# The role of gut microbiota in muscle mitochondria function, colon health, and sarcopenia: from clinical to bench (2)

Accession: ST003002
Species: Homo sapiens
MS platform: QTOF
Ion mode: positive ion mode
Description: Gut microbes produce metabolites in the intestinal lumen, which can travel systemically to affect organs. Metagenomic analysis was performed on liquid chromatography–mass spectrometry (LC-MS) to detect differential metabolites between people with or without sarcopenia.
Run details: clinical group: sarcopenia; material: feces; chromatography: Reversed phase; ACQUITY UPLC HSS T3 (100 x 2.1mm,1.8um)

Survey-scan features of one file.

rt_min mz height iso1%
0.50 922.0 3.3e5 -
0.68 279.0 5.5e3 -
0.68 139.9 3.1e3 -
0.68 112.9 1.8e3 -
0.69 223.0 3.1e3 -
0.69 300.9 1.5e3 -
0.69 237.9 1.4e3 -
0.70 136.9 5.3e4 1
0.70 316.9 1.1e4 4
0.70 218.9 3.8e3 -
0.71 332.9 3.8e4 4
0.71 234.9 2.5e4 3
0.71 512.9 5.2e3 10
0.71 610.8 4.7e3 12
0.71 414.9 4.7e3 -
0.71 430.9 3.8e3 -
0.71 612.8 2.0e3 31
0.71 514.9 1.8e3 -
0.71 432.9 1.4e3 36
0.71 528.8 1.0e4 6
0.71 626.8 8.8e3 10
0.71 628.8 4.0e3 31
0.71 530.8 3.2e3 19
0.72 212.8 1.4e3 -
0.73 146.2 3.4e3 -
0.74 376.9 7.7e3 14
0.74 378.9 2.3e3 -
0.74 474.9 1.7e3 19
0.75 112.9 3.5e3 -
0.75 296.1 2.5e3 -
0.75 114.9 2.2e3 -
0.76 392.9 3.9e3 7
0.79 332.9 1.1e4 6
0.79 626.8 4.2e3 -
0.79 528.8 3.9e3 -
0.79 628.8 1.6e3 -
0.79 530.8 1.5e3 -
0.79 610.8 1.4e3 -
0.79 430.9 1.4e3 -
0.80 234.9 7.8e3 18
0.80 316.9 2.4e3 -
0.80 512.9 1.5e3 -
0.81 104.1 1.8e5 3
0.81 203.1 2.7e4 5
0.81 235.2 1.5e4 9
0.81 280.0 2.7e3 -
0.81 192.0 1.8e3 -
0.81 268.2 1.7e3 -
0.81 148.1 1.6e3 -
0.81 184.1 1.5e3 -
0.82 160.1 9.9e4 5
0.82 170.1 9.2e3 5
0.82 198.1 6.5e3 -
0.82 260.1 2.8e3 -
0.82 132.1 2.2e3 -
0.82 194.0 1.9e3 -
0.83 179.1 1.5e4 -
0.83 132.1 3.9e3 -
0.83 182.1 2.0e3 -
0.83 116.1 1.6e3 -
0.84 146.1 3.1e4 5
0.84 165.1 2.1e4 5
0.84 118.1 6.2e3 -
0.84 291.2 2.1e3 -
0.85 160.1 4.5e5 5
0.85 230.2 5.7e3 -
0.85 245.1 3.1e3 -
0.85 130.1 2.9e3 -
0.85 146.1 1.8e4 9
0.85 130.1 2.1e3 -
0.86 241.0 3.0e3 -
0.86 216.0 1.5e3 -
0.86 130.1 1.4e3 -
0.87 274.1 5.0e3 30
0.87 112.1 3.4e3 -
0.88 146.2 5.3e4 6
0.88 129.1 7.0e3 -
0.88 245.2 3.4e3 -
0.88 84.1 2.9e3 -
0.89 239.0 4.2e4 14
0.89 161.0 1.1e4 14
0.89 129.0 4.7e3 -
0.89 397.0 3.1e3 27
0.89 82.5 2.7e3 -
0.89 381.0 2.6e3 34
0.89 319.0 2.3e3 22
0.89 121.5 2.1e3 -
0.89 117.0 1.9e3 -
0.89 413.0 1.7e3 -
0.89 91.0 1.6e3 -
0.90 255.0 7.8e4 4
0.90 177.0 4.7e4 3
0.90 90.0 6.5e3 -
0.90 158.2 3.0e3 -
0.90 259.0 2.9e3 -
0.90 335.0 2.1e3 -
0.90 156.1 1.5e3 -
0.90 131.1 1.5e3 -
0.90 188.2 7.8e3 -
0.92 202.2 3.7e3 11
0.92 287.2 3.5e3 18
0.94 137.0 4.3e3 -
0.94 101.0 3.6e3 -
0.94 59.0 3.3e3 -
0.94 84.1 2.4e3 -
0.95 98.0 1.3e4 9
0.95 132.1 2.8e3 -
0.95 258.0 2.3e3 -
0.95 148.1 2.2e3 -
0.95 213.1 1.4e3 -
0.95 72.1 1.6e4 4
0.96 146.1 1.6e4 -
0.96 246.2 4.0e3 12
0.96 148.1 1.7e3 -
0.96 118.1 1.5e3 -
0.97 132.1 4.2e3 -
0.98 252.0 8.9e3 9
0.98 130.1 4.5e3 -
0.98 90.5 3.3e3 -
0.98 145.0 1.5e3 -
0.99 160.1 3.3e5 5
0.99 154.1 4.4e3 -
0.99 101.1 4.2e3 -
0.99 193.0 3.9e3 -
0.99 330.0 1.5e3 -
1.00 122.1 8.3e3 -
1.00 64.0 2.9e3 -
1.00 144.0 2.3e3 -
1.00 79.0 4.2e5 1
1.00 265.1 1.0e4 12
1.00 146.1 9.1e3 -
1.00 106.0 1.7e3 -
1.01 179.1 3.9e4 6
1.01 117.1 1.7e3 -
1.02 189.2 1.8e3 -
1.03 922.0 1.6e5 -
1.03 86.1 5.0e3 -
1.03 149.1 2.7e3 -
1.04 145.1 3.1e3 -
1.04 171.1 1.8e3 -
1.06 491.2 4.0e3 20
1.07 187.1 1.5e3 -
1.08 139.1 4.0e3 -
1.08 104.1 2.5e3 11
1.09 168.1 1.5e4 7
1.09 95.1 2.8e3 -
1.09 112.1 1.7e3 -
1.10 230.2 2.6e4 8
1.10 245.1 2.5e3 -
1.10 227.1 2.3e3 -
1.10 118.1 1.4e3 -
1.11 922.0 1.9e5 -
1.11 86.1 2.6e4 -
1.11 146.1 8.8e3 -
1.11 189.1 3.1e3 11
1.12 132.1 3.8e4 7
1.12 124.0 2.4e4 6
1.12 150.1 8.2e3 5
1.12 219.1 4.8e3 12
1.12 258.2 4.8e3 18
1.12 133.0 2.9e3 -
1.12 145.1 2.3e3 -
1.12 112.1 2.2e3 -
1.12 204.1 2.2e3 16
1.12 95.1 1.9e3 -
1.12 175.1 1.7e3 -
1.12 203.1 1.7e3 -
1.12 246.2 1.7e3 -
1.12 181.1 1.4e3 -
1.12 159.0 1.4e3 -
1.13 137.0 2.3e4 6
1.13 182.1 1.3e4 9
1.13 136.1 5.5e3 10
1.13 165.1 5.1e3 11
1.13 288.2 3.5e3 13
1.13 136.1 3.1e3 18
1.13 233.1 2.7e3 14
1.13 245.2 2.6e3 -
1.13 164.1 2.6e3 -
1.13 70.1 2.3e3 -
1.13 123.0 1.6e3 -
1.13 162.1 1.6e3 -
1.13 282.1 1.4e3 -
1.14 132.1 6.4e4 4
1.14 236.1 6.4e3 13
1.14 258.1 6.1e3 14
1.14 274.1 5.9e3 9
1.14 204.1 5.2e3 7
1.14 69.1 3.1e3 -
1.14 186.1 2.3e3 -
1.15 99.0 2.7e4 -
1.15 116.1 7.7e3 -
1.15 157.0 1.8e3 -
1.15 215.1 3.3e3 11
1.16 97.0 2.6e3 -
1.16 247.1 1.7e3 -
1.17 153.0 2.0e4 6
1.17 125.0 7.6e3 8
1.17 170.1 3.1e3 -
1.17 159.0 2.1e3 -
1.18 215.1 1.7e3 20
1.19 144.1 1.1e4 -
1.19 98.1 3.2e3 -
1.19 157.0 1.5e3 20
1.20 86.1 2.0e5 3
1.20 132.1 1.7e5 4
1.20 159.1 1.5e4 10
1.20 230.1 5.8e3 -
1.20 301.1 1.6e3 -
1.20 305.1 1.6e3 -
1.22 99.0 2.7e4 2
1.22 145.1 2.2e3 -
1.23 128.1 3.3e3 -
1.23 229.2 1.4e3 -
1.24 149.0 1.6e3 -
1.25 161.0 3.4e3 -
1.25 346.2 1.4e3 -
1.25 166.1 9.0e4 4
1.25 165.1 7.0e3 -
1.25 224.1 4.2e3 14
1.25 240.1 2.4e3 -
1.27 137.0 1.1e4 7
1.27 206.1 3.8e3 13
1.28 159.0 2.6e3 -
1.28 186.0 1.6e3 -
1.29 189.0 6.8e3 6
1.29 307.0 2.0e3 -
1.29 269.1 1.4e3 -
1.30 264.1 2.6e3 -
1.30 291.1 2.0e3 -
1.30 185.1 1.5e3 -
1.30 99.0 4.1e4 -
1.30 121.1 4.0e3 -
1.32 152.1 6.5e3 -
1.32 244.2 5.8e3 14
1.32 284.1 3.4e3 14
1.33 146.1 2.4e3 -
1.33 203.1 1.9e3 -
1.34 99.0 4.6e4 -
1.39 123.1 2.7e3 -
1.40 151.1 8.3e3 -
1.42 210.1 1.4e3 -
1.43 217.2 7.9e3 9
1.43 160.1 5.1e3 -
1.43 153.1 3.1e3 -
1.43 86.1 2.8e3 -
1.43 72.1 2.1e3 -
1.44 137.0 5.5e3 -
1.44 146.1 1.9e3 -
1.44 99.0 4.5e4 -
1.48 182.1 1.6e3 -
1.49 434.2 1.3e5 13
1.49 182.1 4.4e3 10
1.49 152.1 2.9e3 -
1.51 99.0 5.0e4 -
1.54 83.0 1.4e3 -
1.54 922.0 1.9e5 -
1.54 190.9 2.9e3 -
1.55 302.2 2.4e3 15
1.57 245.2 2.2e3 -
1.58 165.1 2.6e3 -
1.59 219.1 3.3e3 -
1.59 124.0 3.0e3 -
1.62 99.0 5.8e4 -
1.62 215.0 3.5e3 -
1.65 157.0 4.0e3 -
1.65 173.0 2.1e3 -
1.66 114.9 9.7e3 -
1.66 81.0 1.7e3 -
1.67 156.0 5.8e3 -
1.67 260.2 2.2e3 -
1.67 246.1 1.8e3 -
1.68 165.1 1.5e3 -
1.69 174.0 1.4e4 -
1.69 140.0 7.2e3 -
1.69 203.1 5.4e3 -
1.69 72.9 4.2e3 -
1.69 150.1 3.0e3 -
1.70 232.0 1.5e3 -
1.71 268.1 1.3e5 6
1.71 136.1 2.0e4 5
1.71 132.1 3.2e3 -
1.71 219.1 1.7e3 -
1.73 189.1 5.4e3 8
1.73 171.0 1.5e3 -
1.74 233.1 7.2e3 11
1.74 86.1 3.3e3 -
1.74 361.2 1.6e3 22
1.77 99.0 5.7e4 -
1.78 250.1 2.7e3 16
1.79 252.1 6.2e3 10
1.81 120.1 2.1e5 5
1.81 166.1 1.7e5 5
1.81 103.1 1.5e4 6
1.81 131.0 5.8e3 -
1.81 264.1 4.3e3 13
1.81 77.0 4.2e3 -
1.81 107.0 3.8e3 -
1.81 149.1 2.3e3 -
1.81 79.1 1.8e3 -
1.81 91.1 1.8e3 -
1.81 204.0 1.6e3 -
1.81 93.1 1.4e3 -
1.87 127.1 2.7e3 -
1.87 132.1 2.1e3 -
1.87 206.1 1.9e3 -
1.88 99.0 5.9e4 -
1.88 261.1 2.6e3 14
1.88 243.1 2.1e3 -
1.88 203.1 1.9e3 -
1.91 154.0 1.4e3 -
1.92 229.2 2.5e3 -
1.92 281.1 1.9e3 -
1.93 159.0 4.1e3 -
1.93 99.0 5.8e4 -
1.96 100.1 1.3e5 3
1.96 122.1 3.1e3 -
1.96 198.0 2.3e3 -
1.97 260.2 1.8e3 -
1.98 282.1 1.4e3 -
1.98 99.0 5.5e4 -
1.99 208.1 4.7e3 12
2.00 86.1 2.9e3 -
2.01 231.2 1.5e4 11
2.01 448.2 6.5e3 15
2.01 142.1 2.1e3 -
2.01 159.1 2.0e3 -
2.01 279.1 1.6e3 -
2.03 217.1 4.4e3 -
2.03 195.1 2.2e3 -
2.03 182.1 2.0e3 -
2.03 160.1 1.5e3 -
2.03 281.1 1.5e3 -
2.05 242.1 1.0e4 7
2.05 308.2 2.8e3 -
2.06 220.1 2.6e4 7
2.06 923.0 1.8e4 -
2.06 316.2 2.4e3 -
2.08 354.2 5.8e3 15
2.09 923.0 1.9e4 -
2.10 229.2 3.5e3 -
2.12 233.1 1.6e3 -
2.13 319.1 1.7e3 -
2.13 99.0 5.7e4 -
2.15 298.2 4.2e3 16
2.18 231.2 3.0e4 9
2.18 253.2 1.6e3 -
2.18 72.1 1.9e3 -
2.22 99.0 5.2e4 -
2.22 284.2 3.6e4 9
2.22 196.1 5.6e3 9
2.26 185.1 5.2e3 12
2.26 229.2 4.8e3 24
2.26 126.1 1.9e3 -
2.26 207.1 1.5e3 -
2.27 208.1 2.7e3 -
2.27 282.1 1.6e3 -
2.28 162.1 3.9e3 11
2.31 275.1 2.2e3 -
2.32 233.1 1.5e3 -
2.33 86.1 1.7e3 -
2.36 210.1 7.8e3 12
2.36 192.1 6.2e3 -
2.36 193.1 3.4e3 13
2.38 188.1 2.1e4 10
2.38 261.1 1.5e4 8
2.38 205.1 1.4e4 9
2.38 239.1 8.7e3 9
2.38 146.1 1.6e3 -
2.38 159.1 1.4e3 -
2.40 254.2 5.5e3 -
2.40 146.1 1.5e3 -
2.41 272.2 6.7e3 9
2.41 230.1 2.8e3 -
2.41 293.1 1.9e3 -
2.41 294.2 1.7e3 -
2.41 322.2 1.4e3 -
2.42 268.2 2.8e3 13
2.43 200.0 1.3e4 9
2.43 154.0 8.8e3 9
2.47 254.2 1.2e4 12
2.48 99.0 4.8e4 -
2.48 144.0 2.0e3 -
2.51 295.2 1.5e3 24
2.52 99.0 4.7e4 5
2.52 157.0 3.4e3 -
2.52 143.0 1.4e3 -
2.53 121.1 1.3e4 -
2.56 101.9 3.1e3 -
2.56 265.2 2.8e3 15
2.59 99.0 4.7e4 -
2.59 156.1 1.9e3 -
2.59 241.1 1.5e3 -
2.62 245.2 1.3e4 11
2.62 319.1 2.3e3 -
2.62 86.1 2.1e3 -
2.65 283.2 4.0e3 16
2.67 305.2 1.5e4 10
2.67 300.2 8.7e3 11
2.67 321.1 1.4e3 -
